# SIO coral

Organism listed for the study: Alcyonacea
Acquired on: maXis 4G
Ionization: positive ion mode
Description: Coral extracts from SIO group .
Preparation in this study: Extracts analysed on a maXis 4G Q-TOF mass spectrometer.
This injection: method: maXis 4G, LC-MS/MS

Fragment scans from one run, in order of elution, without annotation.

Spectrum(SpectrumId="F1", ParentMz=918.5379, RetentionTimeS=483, x=[168.042, 248.107, 266.126, 447.188, 530.297, 657.972, 789.993, 790.986, 868.504, 901.529], h=[47, 52, 47, 32, 28, 36, 100, 24, 28, 50])

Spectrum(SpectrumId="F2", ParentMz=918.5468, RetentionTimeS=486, x=[565.962, 677.980, 789.992], h=[37, 44, 100])

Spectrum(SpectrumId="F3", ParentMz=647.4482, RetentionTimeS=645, x=[149.063, 184.885, 193.043, 201.041, 254.062, 423.191, 475.310, 535.326, 536.331, 647.448], h=[8, 7, 7, 8, 8, 8, 9, 21, 16, 100])

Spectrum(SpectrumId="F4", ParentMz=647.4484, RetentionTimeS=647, x=[167.070, 193.050, 213.073, 423.198, 425.213, 455.337, 535.325, 537.329, 591.394, 647.448], h=[13, 8, 31, 9, 9, 8, 32, 13, 9, 100])

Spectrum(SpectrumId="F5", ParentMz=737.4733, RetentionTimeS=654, x=[166.060, 244.132, 262.143, 280.156, 290.139, 308.147, 315.180, 550.405, 735.457, 737.473], h=[6, 11, 8, 8, 8, 8, 7, 7, 6, 100])

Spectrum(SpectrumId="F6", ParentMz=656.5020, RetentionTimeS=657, x=[161.060, 179.068, 197.077, 207.063, 225.076, 226.074, 243.083, 355.208, 467.340, 468.344], h=[24, 35, 20, 15, 100, 20, 18, 34, 33, 19])

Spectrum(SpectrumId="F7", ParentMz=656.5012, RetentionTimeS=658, x=[161.059, 179.069, 207.063, 225.074, 226.077, 243.084, 282.131, 355.211, 467.333, 546.375], h=[29, 26, 31, 100, 16, 21, 13, 30, 19, 15])

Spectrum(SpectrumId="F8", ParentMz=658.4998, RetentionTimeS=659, x=[197.077, 207.064, 225.074, 243.086, 355.209, 377.192, 434.249, 489.318, 546.376, 658.498], h=[14, 21, 100, 15, 15, 16, 14, 20, 25, 66])

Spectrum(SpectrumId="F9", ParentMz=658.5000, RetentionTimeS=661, x=[133.066, 161.058, 197.078, 207.064, 225.076, 226.076, 467.334, 546.376, 601.444, 658.503], h=[19, 15, 27, 46, 99, 17, 23, 43, 19, 100])

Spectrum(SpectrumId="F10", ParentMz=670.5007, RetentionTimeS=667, x=[238.192, 239.091, 287.180, 446.253, 447.248, 497.378, 558.304, 558.374, 559.384, 670.503], h=[8, 9, 8, 15, 9, 9, 7, 24, 16, 100])

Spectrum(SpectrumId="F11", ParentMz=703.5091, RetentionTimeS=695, x=[182.051, 322.162, 400.791, 461.252, 469.794, 479.258, 591.385, 592.391, 593.384, 703.510], h=[5, 5, 5, 5, 5, 14, 27, 15, 7, 100])

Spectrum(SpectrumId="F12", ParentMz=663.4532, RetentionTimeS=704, x=[363.170, 383.140, 439.204, 440.205, 495.265, 496.271, 551.329, 607.388, 608.393, 663.452], h=[7, 28, 98, 29, 100, 50, 9, 24, 8, 61])

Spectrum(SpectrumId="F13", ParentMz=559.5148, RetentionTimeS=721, x=[515.324, 559.516], h=[9, 100])

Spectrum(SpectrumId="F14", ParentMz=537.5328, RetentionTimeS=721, x=[188.100, 281.291, 282.278, 283.281, 284.296, 299.302, 300.301, 310.312, 537.533], h=[4, 16, 100, 18, 8, 10, 4, 3, 45])

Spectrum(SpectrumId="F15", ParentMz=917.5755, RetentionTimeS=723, x=[479.238, 551.263, 552.268, 552.338, 553.271, 607.253, 608.276, 639.284, 830.572, 917.577], h=[7, 100, 73, 7, 21, 14, 9, 15, 10, 40])
